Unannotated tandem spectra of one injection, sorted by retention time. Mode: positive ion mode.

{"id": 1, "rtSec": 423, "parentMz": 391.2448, "peaks": [[94.0706,8],[121.0253,10],[129.0925,9],[147.1123,13],[170.1931,9],[199.0167,8],[232.9885,10],[235.9670,10],[301.6912,9],[303.1548,11],[351.1706,9],[360.2445,8],[362.2383,16],[369.2036,10],[370.8937,8],[372.2585,7],[372.3070,9],[374.1919,7],[386.6969,8],[389.2126,12],[389.2545,14],[391.2457,100]]}

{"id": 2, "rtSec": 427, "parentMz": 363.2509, "peaks": [[133.0952,9],[163.0392,9],[167.0114,12],[173.0231,11],[185.1350,12],[208.0410,9],[212.9163,11],[253.1923,10],[266.1115,9],[267.0552,10],[274.9996,11],[327.2470,12],[338.2088,9],[339.7209,11],[340.6568,10],[342.2899,9],[343.3002,9],[343.9561,16],[345.2931,15],[347.3141,12],[361.6754,11],[363.2455,100]]}

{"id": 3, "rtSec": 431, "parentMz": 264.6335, "peaks": [[81.0699,36],[136.9318,100],[144.9957,25],[172.9513,71],[190.9595,51],[192.9568,18],[196.0538,14],[198.9667,21],[200.0191,19],[210.9693,95],[228.9790,48],[230.9991,29],[231.9364,39],[246.9917,53],[247.2285,39],[253.0853,36]]}

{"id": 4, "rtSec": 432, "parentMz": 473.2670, "peaks": [[136.9310,17],[173.1342,9],[189.1644,8],[191.1773,12],[273.1868,9],[313.2302,12],[313.2727,44],[314.0215,10],[314.2790,15],[415.2269,23],[433.2328,100],[434.2314,22],[442.7404,31],[449.1891,35],[451.1970,8],[451.7448,11],[452.2911,8],[455.3163,8],[455.3509,12],[467.2067,19],[471.2800,11],[473.2683,76]]}

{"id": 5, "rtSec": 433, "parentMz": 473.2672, "peaks": [[118.9194,22],[120.9661,29],[129.1033,15],[138.1359,12],[154.9423,19],[177.0639,17],[229.2236,17],[252.2738,13],[299.2563,13],[308.9432,14],[313.2711,81],[377.2787,16],[415.2249,22],[418.1826,16],[433.2316,100],[433.7189,14],[434.2289,21],[452.2413,24],[455.3506,30],[470.3633,16],[471.3467,14],[473.2742,30]]}

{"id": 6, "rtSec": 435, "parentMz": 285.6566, "peaks": [[98.1059,12],[104.1119,22],[113.0608,19],[164.0258,13],[167.0454,16],[180.9558,19],[184.0720,52],[192.9556,14],[198.9657,23],[201.0945,15],[207.0208,14],[210.9756,15],[225.2230,12],[228.9771,20],[240.0951,13],[258.7762,14],[264.1335,20],[270.2670,13],[271.0230,15],[276.8125,15],[276.8845,13],[277.1520,100]]}

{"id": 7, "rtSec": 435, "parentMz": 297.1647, "peaks": [[85.1038,43],[122.0176,29],[131.9732,24],[158.0213,25],[162.9490,29],[167.0452,27],[180.9592,38],[184.0722,30],[194.9961,25],[201.0005,27],[214.9371,61],[226.9461,29],[237.9913,31],[256.0027,40],[256.0370,26],[256.2653,26],[273.0043,36],[274.0065,43],[277.1539,100],[284.7702,38],[286.1534,63],[287.1924,35]]}

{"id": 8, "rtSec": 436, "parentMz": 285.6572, "peaks": [[81.0643,16],[83.0859,13],[104.1057,44],[112.9913,26],[124.9984,49],[126.0145,13],[136.9279,39],[144.0110,13],[149.0125,12],[154.9436,39],[184.0712,78],[198.9627,33],[217.9687,13],[240.1021,18],[246.9948,13],[254.9483,17],[254.9900,38],[267.7437,14],[268.1425,38],[268.3047,55],[274.1435,20],[277.1530,100]]}

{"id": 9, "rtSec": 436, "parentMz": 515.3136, "peaks": [[86.0977,9],[104.1066,76],[105.1105,5],[146.9819,10],[180.9572,7],[184.0723,5],[313.2727,20],[459.2474,100],[460.2495,18],[478.3306,10],[515.3146,97]]}

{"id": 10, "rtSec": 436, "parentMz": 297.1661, "peaks": [[85.1024,29],[104.1050,61],[123.1144,35],[177.0276,23],[184.0714,96],[196.9259,27],[204.9395,22],[228.9798,27],[239.2369,47],[252.9534,29],[255.9810,31],[256.0052,100],[274.0125,32],[276.8141,22],[277.1577,24],[284.1255,22],[285.1326,33],[286.0216,24],[287.9241,24],[293.1437,23],[294.1455,45],[295.2284,29]]}

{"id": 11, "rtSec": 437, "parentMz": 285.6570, "peaks": [[95.0874,17],[104.1028,22],[165.0502,26],[174.1003,20],[184.0751,76],[185.0759,19],[192.9570,41],[198.9674,20],[210.9664,41],[220.9217,34],[228.9840,19],[240.0995,39],[254.9926,18],[268.1498,18],[268.3001,100],[269.3047,38],[271.1381,19],[274.0327,16],[276.8471,36],[276.8770,16],[277.1510,49],[279.6931,19]]}

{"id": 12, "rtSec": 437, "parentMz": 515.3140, "peaks": [[86.0976,10],[104.1068,64],[146.9820,10],[198.9652,5],[240.0989,4],[313.2731,14],[449.1993,4],[459.2480,86],[460.2528,17],[478.3292,8],[515.3147,100]]}

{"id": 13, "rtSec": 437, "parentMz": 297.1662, "peaks": [[95.0883,30],[105.1111,34],[109.0988,52],[149.0229,36],[154.9470,55],[155.0168,41],[158.0417,40],[184.0689,64],[219.2150,30],[225.1568,40],[234.1597,36],[239.2378,75],[243.1606,34],[252.9611,29],[256.0059,100],[277.1548,35],[279.2334,33],[286.0181,31],[286.1645,58],[288.9510,33],[294.1501,47],[297.1700,30]]}

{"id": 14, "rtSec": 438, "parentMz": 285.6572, "peaks": [[111.1233,13],[118.9232,17],[148.0996,18],[154.9442,16],[172.9452,13],[184.0781,22],[186.9168,14],[210.9623,21],[216.9803,13],[225.0514,11],[225.9795,12],[229.1928,11],[238.1532,10],[246.9637,10],[263.1568,13],[264.1621,15],[268.1501,13],[268.3014,100],[269.3023,30],[276.8827,18],[277.1519,27],[284.0378,17]]}

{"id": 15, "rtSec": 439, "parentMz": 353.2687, "peaks": [[81.0725,14],[97.0641,13],[137.1363,16],[147.1186,17],[162.0610,9],[189.1206,13],[225.9786,10],[227.0335,10],[228.1242,11],[234.2309,9],[243.2108,13],[245.2315,9],[246.9835,9],[261.2235,38],[279.2328,9],[296.1030,9],[297.2421,9],[323.0843,10],[326.1581,11],[329.2220,14],[351.2754,17],[353.2734,100]]}

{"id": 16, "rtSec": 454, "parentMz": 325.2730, "peaks": [[81.0699,35],[95.0850,26],[97.1002,11],[109.1011,27],[117.0687,11],[119.0862,15],[121.1024,25],[123.1169,20],[135.1168,20],[137.1321,17],[139.1149,10],[165.1239,16],[177.1647,11],[179.1436,13],[243.2130,23],[261.2209,42],[279.2307,100],[280.2347,15],[307.2639,19],[308.2687,11],[310.3083,35],[325.2702,73]]}

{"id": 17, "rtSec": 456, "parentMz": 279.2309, "peaks": [[81.0705,24],[83.0797,11],[109.0960,13],[110.0666,11],[136.9309,19],[139.1493,12],[161.1345,13],[164.1146,13],[167.0210,12],[175.1471,13],[178.9677,11],[179.1360,14],[180.1462,17],[192.9602,11],[213.9225,18],[237.1028,15],[246.1041,15],[260.1163,14],[261.2214,38],[262.2092,14],[265.0000,12],[279.2270,100]]}

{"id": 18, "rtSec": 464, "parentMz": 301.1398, "peaks": [[111.1122,12],[123.1165,8],[138.9623,9],[141.0675,6],[203.1410,8],[209.0861,10],[212.9430,7],[218.1958,12],[220.8542,6],[223.1992,5],[241.1500,9],[245.0673,8],[255.9853,4],[256.1612,9],[259.2822,7],[265.0502,6],[282.2532,8],[282.3079,6],[285.0016,5],[290.1917,8],[299.2573,11],[301.1391,100]]}

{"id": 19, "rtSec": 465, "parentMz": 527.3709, "peaks": [[95.0848,14],[145.0823,6],[145.1020,6],[147.1179,8],[149.1331,10],[159.1147,13],[162.1324,7],[175.1496,7],[184.0847,6],[203.1829,16],[219.1708,6],[229.1926,8],[255.2127,8],[299.2484,8],[423.3637,100],[424.3630,19],[425.3637,6],[448.5016,7],[471.2763,6],[524.3541,13],[525.6323,6],[527.3742,11]]}

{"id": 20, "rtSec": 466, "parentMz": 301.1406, "peaks": [[125.1258,8],[150.9748,8],[164.9894,6],[184.0757,7],[192.1271,7],[209.0969,7],[210.0243,7],[217.0085,8],[233.1870,7],[234.9150,7],[259.2237,8],[265.1844,8],[269.1010,10],[269.2084,11],[273.9971,7],[281.1063,8],[282.2365,7],[283.1966,9],[283.2377,8],[299.1915,7],[299.3572,9],[301.1425,100]]}

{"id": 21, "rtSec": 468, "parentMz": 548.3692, "peaks": [[104.1089,18],[125.0034,7],[136.9322,13],[148.0029,6],[166.0497,8],[172.9498,8],[183.9532,6],[184.0734,53],[217.2025,6],[228.9780,11],[258.0996,11],[340.2169,7],[341.3171,7],[428.2163,6],[475.2135,27],[476.2217,6],[488.0981,8],[493.2238,7],[528.9933,10],[545.2968,7],[545.3989,8],[548.3732,100]]}

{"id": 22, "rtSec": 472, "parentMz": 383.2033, "peaks": [[111.1142,9],[128.9836,10],[145.1003,9],[155.0130,13],[155.1812,9],[173.9432,12],[201.1466,13],[212.0047,16],[243.2063,15],[245.2149,10],[266.0674,11],[267.1234,9],[291.0437,10],[320.1816,9],[336.3224,15],[342.3103,13],[366.3329,19],[380.7290,11],[381.1446,10],[381.2566,10],[381.3418,13],[383.2061,100]]}

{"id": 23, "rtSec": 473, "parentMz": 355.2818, "peaks": [[126.0913,6],[149.1004,5],[160.0780,6],[167.0473,7],[169.0106,8],[207.0172,6],[221.9638,6],[244.0847,5],[262.0952,5],[272.8434,5],[273.1989,5],[300.0841,5],[301.1172,5],[303.1122,6],[308.9184,7],[314.2087,5],[315.9720,8],[343.0337,5],[348.2397,5],[353.1556,8],[353.2042,5],[355.2828,100]]}

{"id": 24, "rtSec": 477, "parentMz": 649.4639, "peaks": [[87.0108,3],[137.0673,3],[163.0775,2],[185.0891,3],[205.9761,3],[317.0658,3],[325.2908,3],[335.2127,3],[337.2319,4],[391.9028,3],[471.3450,10],[472.3513,3],[477.2214,3],[495.3561,3],[495.7726,2],[550.3679,3],[576.3379,3],[577.1790,2],[611.3528,2],[637.2086,2],[647.3295,3],[649.4629,100]]}

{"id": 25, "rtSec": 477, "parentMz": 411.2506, "peaks": [[84.0819,10],[118.0802,7],[129.1322,8],[155.0092,60],[167.0879,8],[179.0866,7],[190.0900,8],[211.1545,11],[239.2394,8],[275.2782,7],[313.2726,87],[314.2750,11],[338.9036,7],[359.0506,10],[371.2150,8],[387.2416,7],[392.3268,14],[393.2413,100],[394.2444,11],[409.2279,10],[409.2690,20],[409.3714,14]]}

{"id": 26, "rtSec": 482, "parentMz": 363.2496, "peaks": [[87.0445,4],[99.0905,5],[109.1029,10],[121.1012,5],[123.0432,10],[129.0180,7],[159.0025,5],[161.1307,5],[169.1609,6],[187.1456,6],[201.1303,6],[225.0880,5],[258.0086,5],[287.1730,4],[301.9696,7],[316.1732,6],[328.2149,7],[335.0009,5],[345.3200,4],[346.2909,4],[361.2686,5],[363.2533,100]]}

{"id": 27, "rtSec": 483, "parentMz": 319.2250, "peaks": [[117.0681,5],[139.9866,5],[154.9944,5],[155.0167,9],[163.1418,6],[173.1109,10],[194.9985,5],[199.1482,4],[202.1414,4],[227.1896,5],[229.8235,7],[234.0930,5],[237.1223,6],[246.9903,5],[247.1522,5],[256.1454,6],[257.1450,5],[285.7831,5],[291.1289,5],[306.1915,14],[306.7072,11],[319.2244,100]]}

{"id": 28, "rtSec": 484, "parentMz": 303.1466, "peaks": [[88.0404,58],[111.1169,16],[118.9210,32],[136.9300,100],[154.9405,69],[172.9494,29],[190.9608,54],[210.9678,56],[211.2016,33],[228.9760,48],[232.1291,16],[241.1708,14],[246.9939,45],[270.0029,21],[270.1512,28],[272.0128,18],[279.1588,32],[283.1509,17],[291.8554,16],[292.1388,34],[297.9995,14],[301.1511,30]]}

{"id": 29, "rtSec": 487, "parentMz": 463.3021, "peaks": [[95.0869,1],[126.9995,1],[155.0152,2],[183.0413,7],[189.1665,2],[193.1963,2],[199.1086,3],[233.1646,1],[263.8880,2],[279.2357,2],[335.6943,2],[337.2303,3],[337.2706,8],[358.2318,1],[359.2927,1],[418.7933,2],[439.7869,2],[443.7540,2],[460.4194,2],[461.2874,2],[461.3432,2],[463.3027,100]]}

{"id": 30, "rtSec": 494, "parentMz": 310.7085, "peaks": [[95.0847,7],[97.9940,9],[123.1175,6],[139.0168,4],[159.1127,4],[175.1465,5],[231.1590,27],[240.1635,56],[249.1665,32],[287.8745,4],[292.2150,6],[292.2634,23],[293.2629,10],[299.2015,100],[299.7029,42],[300.2032,9],[301.2145,6],[308.2072,28],[308.7101,10]]}

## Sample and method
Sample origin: Mus musculus
MS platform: Bruker impact HD (Q-TOF)
Preparation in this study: Untargeted LC-MS/MS on a Bruker impact HD Q-TOF of extracts from maternal and fetal tissues, serum, urine, feces and cecal content.
Run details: time: embryonic day 17.5; material: feces
Data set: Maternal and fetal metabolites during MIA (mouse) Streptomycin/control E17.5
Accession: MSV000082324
